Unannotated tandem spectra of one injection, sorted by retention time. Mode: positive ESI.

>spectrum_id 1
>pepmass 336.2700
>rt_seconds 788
m/z,intensity
100.0004,0.6
142.0298,0.5
145.0349,0.6
157.8305,0.6
301.0349,0.6
311.9356,0.5
336.2697,100.0

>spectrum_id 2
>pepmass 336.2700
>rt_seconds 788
m/z,intensity
184.0733,12.2
224.1607,8.8
236.8704,8.9
248.0714,11.7
250.9449,12.7
252.2806,19.9
266.1383,16.9
279.3139,11.7
318.2504,29.2
319.2977,100.0

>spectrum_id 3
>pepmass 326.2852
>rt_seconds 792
m/z,intensity
325.2731,20.1
325.3300,1.0
326.1018,1.5
326.1924,6.3
326.2585,1.4
326.2852,100.0
326.3369,8.8
326.3755,14.9

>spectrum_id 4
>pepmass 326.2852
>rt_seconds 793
m/z,intensity
135.1152,8.9
138.1819,9.6
175.0190,6.8
183.1597,40.0
194.1190,6.8
254.2568,28.3
267.3221,13.6
282.2184,6.5
308.3408,100.0
309.2878,16.0

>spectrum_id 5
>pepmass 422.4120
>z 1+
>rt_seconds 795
m/z,intensity
182.0134,9.0
200.2100,13.3
219.2472,10.8
222.1567,16.0
295.9164,15.6
300.1837,16.1
336.7450,23.5
362.2376,10.0
404.4836,100.0
405.3687,60.3

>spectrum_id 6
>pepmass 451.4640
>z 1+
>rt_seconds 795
m/z,intensity
178.0608,41.8
269.3304,51.1
282.2720,45.9
363.3683,44.1
369.1693,62.1
383.1412,58.8
415.4482,76.9
419.4694,47.6
433.4500,100.0
439.8155,58.1

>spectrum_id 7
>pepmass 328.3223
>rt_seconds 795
m/z,intensity
93.0374,0.6
117.0734,3.1
132.1449,0.6
223.8632,0.6
239.1151,0.6
286.2209,1.5
286.3108,2.7
301.6696,0.6
323.9523,0.6
328.3254,100.0

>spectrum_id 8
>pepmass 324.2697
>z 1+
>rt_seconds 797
m/z,intensity
101.0999,19.7
125.1151,30.1
185.1845,23.0
237.1667,20.6
247.2878,22.5
263.1490,21.5
296.3240,57.1
306.2992,38.5
307.2998,100.0
310.1787,25.6

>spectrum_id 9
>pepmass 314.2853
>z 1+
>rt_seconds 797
m/z,intensity
211.0822,0.5
245.1228,0.5
268.2642,1.4
269.2679,4.9
286.3119,1.1
309.1179,0.5
314.2857,100.0

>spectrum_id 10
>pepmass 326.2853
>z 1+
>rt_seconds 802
m/z,intensity
323.9643,0.5
326.2853,100.0

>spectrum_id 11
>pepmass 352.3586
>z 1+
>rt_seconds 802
m/z,intensity
270.2801,22.5
352.3579,100.0

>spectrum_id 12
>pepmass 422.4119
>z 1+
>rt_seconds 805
m/z,intensity
155.0075,17.1
254.1449,17.3
280.0185,19.4
291.0146,16.9
323.3316,30.2
339.2807,44.3
350.3539,18.2
366.3933,15.0
404.3508,86.5
405.3627,100.0

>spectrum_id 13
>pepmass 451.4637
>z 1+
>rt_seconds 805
m/z,intensity
191.1055,17.8
268.3087,18.4
269.2406,13.8
337.2967,14.5
369.1324,31.1
377.3132,30.3
393.3261,19.1
410.0458,26.6
433.4359,100.0
434.3962,33.0

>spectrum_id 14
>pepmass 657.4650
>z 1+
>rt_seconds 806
m/z,intensity
541.7308,35.7
574.6505,67.2
575.3698,57.7
596.7513,32.8
597.5297,52.3
599.5265,34.3
615.4189,37.4
625.4521,42.4
639.5386,83.5
640.5738,100.0

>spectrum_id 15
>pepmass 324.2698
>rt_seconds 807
m/z,intensity
135.0815,1.1
249.0677,0.6
324.2701,100.0

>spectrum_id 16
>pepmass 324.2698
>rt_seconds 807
m/z,intensity
135.1779,100.0
166.1712,30.0
205.2556,29.6
239.2192,55.9
241.2596,56.2
247.0974,47.8
263.3277,89.7
280.3041,51.2
281.1474,64.6
282.8393,37.5

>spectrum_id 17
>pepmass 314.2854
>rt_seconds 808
m/z,intensity
269.2665,2.3
314.2857,100.0

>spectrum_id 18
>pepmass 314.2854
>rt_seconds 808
m/z,intensity
81.1029,5.0
152.0803,3.8
164.1958,3.6
246.1820,6.3
257.2042,5.3
268.2857,100.0
282.2697,3.3
283.3388,5.2
296.1776,30.0
297.1740,4.6

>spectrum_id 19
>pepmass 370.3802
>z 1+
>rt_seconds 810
m/z,intensity
106.0866,43.4
112.0296,42.4
264.7942,46.1
287.6891,46.5
310.3104,100.0
313.3349,49.3
333.9245,44.1
336.1529,48.6
352.3232,95.5
356.3137,42.2

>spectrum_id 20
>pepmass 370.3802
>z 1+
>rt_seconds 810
m/z,intensity
119.0280,7.1
133.0959,6.4
203.2546,6.9
227.1382,100.0
288.0295,5.7
310.3191,36.1
311.3635,10.1
324.9750,5.6
352.3282,73.0
353.3395,51.6

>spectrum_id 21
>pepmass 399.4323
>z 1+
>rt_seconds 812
m/z,intensity
189.8060,20.0
199.0728,31.4
213.0548,36.6
249.0254,21.8
335.9960,20.8
338.3430,50.0
339.3457,100.0
361.7193,24.3
368.9033,18.6
395.8120,21.0

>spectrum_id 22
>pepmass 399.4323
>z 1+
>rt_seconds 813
m/z,intensity
199.1231,21.1
255.2431,25.5
272.2146,4.3
273.3000,13.4
299.1923,100.0
316.7839,6.8
337.3995,12.3
339.3914,37.4
357.4315,4.7
381.3448,18.8

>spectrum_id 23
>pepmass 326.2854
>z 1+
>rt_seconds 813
m/z,intensity
94.9218,0.5
326.2852,100.0

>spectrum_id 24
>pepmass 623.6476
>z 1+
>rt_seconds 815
m/z,intensity
312.3645,100.0
357.9286,5.5
391.3833,5.0
457.1369,5.8
533.4844,5.7
541.5088,17.5
563.3734,13.0
565.3555,11.8
583.0721,4.9
605.6801,12.7

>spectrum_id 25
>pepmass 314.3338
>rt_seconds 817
m/z,intensity
71.0254,5.0
167.1834,3.7
181.8903,5.0
185.0845,3.1
239.2268,4.4
240.2981,6.1
254.0607,2.6
268.3368,100.0
278.1756,2.5
296.3621,28.3

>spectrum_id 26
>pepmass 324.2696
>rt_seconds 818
m/z,intensity
117.0975,0.5
135.0816,1.4
172.8281,0.5
228.8795,0.5
271.8410,0.5
299.2173,0.6
324.2694,100.0

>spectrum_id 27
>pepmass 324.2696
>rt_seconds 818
m/z,intensity
88.0703,26.4
135.1139,45.2
149.0331,34.4
150.9431,24.9
152.0960,18.3
263.2782,54.3
278.2975,29.9
288.2773,25.9
306.3499,100.0
307.3746,74.1

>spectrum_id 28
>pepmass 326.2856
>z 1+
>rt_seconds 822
m/z,intensity
325.2729,12.6
326.1062,1.5
326.1924,4.6
326.2851,100.0
326.3437,6.2
326.3758,11.7

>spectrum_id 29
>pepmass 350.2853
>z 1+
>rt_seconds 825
m/z,intensity
115.0943,0.8
133.1050,1.9
143.0900,1.7
161.9671,0.6
171.1208,12.8
182.9079,0.7
218.1578,1.3
323.7345,0.6
350.2846,100.0

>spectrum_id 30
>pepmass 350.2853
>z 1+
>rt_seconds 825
m/z,intensity
143.0916,11.4
154.0886,4.5
171.1317,91.7
218.1622,100.0
269.1024,3.9
294.2674,4.7
315.3313,3.8
332.3070,6.1
333.3876,8.6
336.2091,7.5

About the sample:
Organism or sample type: Homo sapiens
Acquired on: LTQ Orbitrap Velos
Material: cells
Time: 48 h
Strain: HEK293T
Treatment: GFP plasmid
Project: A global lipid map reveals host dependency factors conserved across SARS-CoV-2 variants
